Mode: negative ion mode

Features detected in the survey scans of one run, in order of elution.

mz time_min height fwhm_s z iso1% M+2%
206.914 18.12 8.5e0 4 - - -
560.675 18.13 1.9e1 8 - - -
582.676 18.13 9.8e0 6 - - -
451.714 18.13 9.1e0 4 - - -
137.008 18.14 6.0e1 43 - - -
408.790 18.14 1.9e1 4 - - -
681.636 18.14 1.2e1 5 - - -
294.824 18.14 1.1e1 5 - - -
152.892 18.15 2.4e1 11 - - -
540.702 18.15 7.1e0 7 - - -
352.850 18.16 3.0e1 9 - - -
541.700 18.16 2.7e1 5 - - -
685.640 18.16 1.3e1 4 - - -
173.869 18.16 5.7e1 7 - - -
305.836 18.16 1.3e1 7 - - -
640.616 18.16 9.1e0 6 - - -
625.655 18.16 8.4e0 2 - - -
129.883 18.17 1.6e1 9 - - -
171.871 18.17 9.1e0 4 - - -
262.857 18.18 5.0e1 6 - - -
615.695 18.18 1.8e1 5 - - -
566.706 18.18 1.2e1 3 - - -
101.939 18.19 1.0e1 6 - - -
127.880 18.19 5.1e0 5 - - -
172.877 18.20 1.3e1 4 - - -
524.693 18.20 6.1e0 6 - - -
182.903 18.21 8.1e0 5 - - -
172.853 18.21 7.1e0 5 - - -
555.709 18.21 5.1e0 5 - - -
218.865 18.22 3.7e1 7 - - -
435.716 18.22 1.1e1 7 - - -
484.736 18.22 8.1e0 5 - - -
194.898 18.22 4.1e0 5 - - -
408.775 18.22 2.0e1 4 - - -
534.697 18.22 9.1e0 6 - - -
183.009 18.23 1.5e1 5 - - -
270.866 18.23 1.0e1 4 - - -
362.794 18.23 9.1e0 4 - - -
767.565 18.23 6.1e0 2 - - -
289.802 18.24 6.1e0 5 - - -
180.899 18.25 1.7e1 7 - - -
420.791 18.25 1.5e1 5 - - -
215.863 18.25 9.1e0 7 - - -
105.939 18.26 6.1e0 6 - - -
144.945 18.26 5.1e0 4 - - -
671.632 18.27 1.0e1 4 - - -
180.849 18.27 7.1e0 6 - - -
461.746 18.27 6.1e0 3 - - -
527.713 18.27 5.1e0 4 - - -
424.783 18.27 2.2e1 6 - - -
496.706 18.27 9.9e0 5 - - -
538.706 18.27 5.1e0 5 - - -
667.570 18.27 5.1e0 5 - - -
263.867 18.28 4.3e1 4 - - -
642.620 18.28 1.4e1 3 - - -
159.892 18.28 9.1e0 2 - - -
449.708 18.28 5.6e0 5 - - -
416.780 18.30 1.1e1 5 - - -
455.771 18.31 6.1e0 6 - - -
453.787 18.32 1.6e1 3 - - -
638.630 18.32 7.4e0 3 - - -
262.859 18.32 2.8e1 4 - - -
671.660 18.32 5.1e0 4 - - -
162.890 18.33 9.1e0 4 - - -
194.898 18.33 4.1e0 3 - - -
615.695 18.35 1.2e1 4 - - -
458.753 18.35 5.1e0 5 - - -
145.882 18.35 4.6e0 4 - - -
146.891 18.36 1.0e1 2 - - -
116.927 18.37 1.2e1 4 - - -
134.990 18.37 7.1e0 4 - - -
152.892 18.38 2.0e1 6 - - -
150.918 18.38 1.3e1 6 - - -
161.896 18.38 6.1e0 4 - - -
364.787 18.39 1.3e1 4 - - -
183.014 18.40 2.4e1 42 - - -
145.935 18.40 1.2e1 3 - - -
182.890 18.40 6.1e0 5 - - -
175.870 18.40 4.1e0 2 - - -
250.838 18.41 9.1e0 4 - - -
162.979 18.41 8.9e0 4 - - -
769.580 18.41 4.1e0 7 - - -
118.989 18.42 6.1e0 4 - - -
263.861 18.43 3.3e1 6 - - -
380.780 18.43 5.1e0 3 - - -
304.803 18.43 4.1e0 4 - - -
334.786 18.43 1.7e1 6 - - -
496.709 18.43 1.0e1 7 1 50 -
269.831 18.43 5.1e0 4 - - -
160.891 18.44 7.2e0 4 - - -
158.897 18.44 5.1e0 4 - - -
217.865 18.45 3.2e1 5 - - -
218.870 18.45 2.3e1 6 - - -
129.881 18.45 8.1e0 6 - - -
288.792 18.45 4.1e0 4 - - -
172.871 18.46 6.1e0 4 - - -
134.984 18.47 1.1e1 9 - - -
414.745 18.48 4.2e0 3 - - -
215.860 18.49 5.1e0 6 - - -
103.952 18.49 4.1e0 6 - - -
145.930 18.49 1.9e1 3 - - -
147.886 18.49 5.1e0 4 - - -
145.891 18.50 5.1e0 5 - - -
347.805 18.52 4.1e0 4 - - -
217.861 18.53 2.8e1 6 - - -
262.853 18.54 2.3e1 5 - - -
162.986 18.54 1.0e1 7 - - -
114.948 18.54 4.1e0 5 - - -
159.893 18.54 8.1e0 6 - - -
173.873 18.55 2.9e1 4 - - -
506.707 18.55 4.1e0 5 - - -
183.011 18.57 1.8e1 4 - - -
352.853 18.57 1.4e1 2 - - -
586.690 18.57 4.1e0 6 - - -
234.915 18.60 5.1e0 5 - - -
261.869 18.60 4.1e0 3 - - -
218.866 18.60 1.5e1 9 - - -
303.848 18.60 7.1e0 4 - - -
452.750 18.60 4.1e0 4 - - -
539.695 18.60 4.1e0 4 - - -
160.891 18.61 8.1e0 4 - - -
116.929 18.62 1.3e1 3 - - -
132.872 18.62 6.1e0 6 - - -
130.892 18.62 5.1e0 4 - - -
174.875 18.63 1.4e1 7 - - -
156.893 18.64 8.1e0 8 - - -
404.741 18.65 4.1e0 4 - - -
101.941 18.66 8.1e0 9 - - -
263.860 18.67 2.2e1 4 - - -
161.891 18.67 4.1e0 4 - - -
103.922 18.68 1.4e1 3 - - -
206.967 18.71 1.4e1 5 - - -
150.922 18.71 7.1e0 3 - - -
136.910 18.71 5.1e0 3 - - -
152.897 18.72 1.6e1 5 - - -
178.985 18.72 5.1e0 4 - - -
146.889 18.73 6.7e0 4 - - -
160.893 18.75 9.1e0 5 - - -
145.930 18.76 1.6e1 6 - - -
103.917 18.76 1.1e1 5 - - -
180.899 18.76 7.1e0 7 - - -
469.798 18.76 5.1e0 7 - - -
162.894 18.77 1.3e1 2 - - -
134.987 18.78 1.0e1 7 - - -
263.864 18.79 1.9e1 5 - - -
206.966 18.82 1.5e1 5 - - -
152.896 18.82 1.5e1 3 - - -
101.936 18.82 5.1e0 4 - - -
103.917 18.84 1.2e1 3 - - -
105.934 18.84 9.1e0 7 - - -
128.934 18.84 5.7e0 5 - - -
197.891 18.85 4.3e0 3 - - -
156.893 18.86 9.1e0 6 - - -
175.875 18.86 4.1e0 4 - - -
134.865 18.87 8.1e0 6 - - -
369.756 18.87 4.1e0 7 - - -
160.894 18.87 1.1e1 5 - - -
134.984 18.87 1.1e1 6 - - -
115.918 18.87 8.1e0 3 - - -
129.880 18.88 6.1e0 7 - - -
116.925 18.89 1.6e1 13 - - -
307.851 18.90 1.1e1 5 - - -
159.888 18.90 8.1e0 3 - - -
129.937 18.91 4.4e0 4 - - -
183.013 18.92 1.7e1 7 - - -
101.941 18.92 9.6e0 4 - - -
217.867 18.93 1.6e1 3 - - -
164.892 18.93 7.7e0 3 - - -
118.993 18.93 7.7e0 5 - - -
229.019 18.95 8.1e0 5 - - -
395.834 18.95 4.1e0 4 - - -
117.929 18.95 4.1e0 7 - - -
115.914 18.95 4.1e0 5 - - -
146.937 18.98 2.7e1 22 - - -
105.937 18.99 5.1e0 3 - - -
335.786 18.99 5.1e0 4 - - -
496.732 19.00 5.1e0 4 - - -
106.996 19.00 4.1e0 3 - - -
115.922 19.01 4.2e0 5 - - -
162.980 19.02 1.2e1 8 - - -
171.876 19.02 5.1e0 7 - - -
162.897 19.03 9.1e0 3 - - -
469.776 19.04 8.1e0 5 - - -
152.899 19.05 8.8e0 4 - - -
144.943 19.07 4.1e0 5 - - -
150.920 19.08 8.1e0 4 - - -
401.810 19.08 4.1e0 3 - - -
103.920 19.09 1.1e1 8 - - -
206.977 19.09 1.0e1 5 - - -
147.889 19.09 7.5e0 3 - - -
183.013 19.10 2.0e1 10 - - -
159.891 19.12 6.1e0 4 - - -
145.932 19.13 1.0e1 5 - - -
307.857 19.15 1.1e1 6 - - -
629.667 19.15 4.1e0 3 - - -
116.928 19.17 1.7e1 11 - - -
173.870 19.18 1.7e1 3 - - -
197.889 19.20 4.1e0 4 - - -
117.937 19.20 4.1e0 4 - - -
102.949 19.20 3.6e1 15 - - -
134.990 19.22 1.2e1 12 - - -
129.880 19.22 4.1e0 10 - - -
137.009 19.23 5.5e1 16 - - -
183.016 19.23 1.9e1 5 - - -
190.926 19.23 1.8e1 4 - - -
262.853 19.23 1.3e1 4 - - -
152.895 19.26 8.1e0 8 - - -
162.894 19.27 1.5e1 5 - - -
229.018 19.27 7.1e0 4 - - -
190.927 19.31 2.0e1 4 - - -
440.835 19.32 4.1e0 3 - - -
146.938 19.33 2.2e1 17 - - -
173.871 19.33 1.3e1 6 - - -
344.852 19.34 4.1e0 5 - - -
194.903 19.34 4.1e0 5 - - -
116.930 19.35 1.7e1 9 - - -
145.930 19.35 1.3e1 6 - - -
263.863 19.35 1.3e1 5 - - -
217.861 19.35 1.2e1 3 - - -
352.854 19.36 9.1e0 6 - - -
152.906 19.36 9.1e0 3 - - -
132.870 19.36 6.1e0 4 - - -
115.919 19.37 8.1e0 8 - - -
129.881 19.37 4.1e0 2 - - -
165.900 19.37 4.1e0 4 - - -
117.930 19.39 4.1e0 5 - - -
183.015 19.40 1.6e1 5 - - -
134.984 19.41 7.1e0 3 - - -
156.895 19.44 8.1e0 4 - - -
161.896 19.44 4.3e0 3 - - -
103.920 19.45 9.8e0 8 - - -
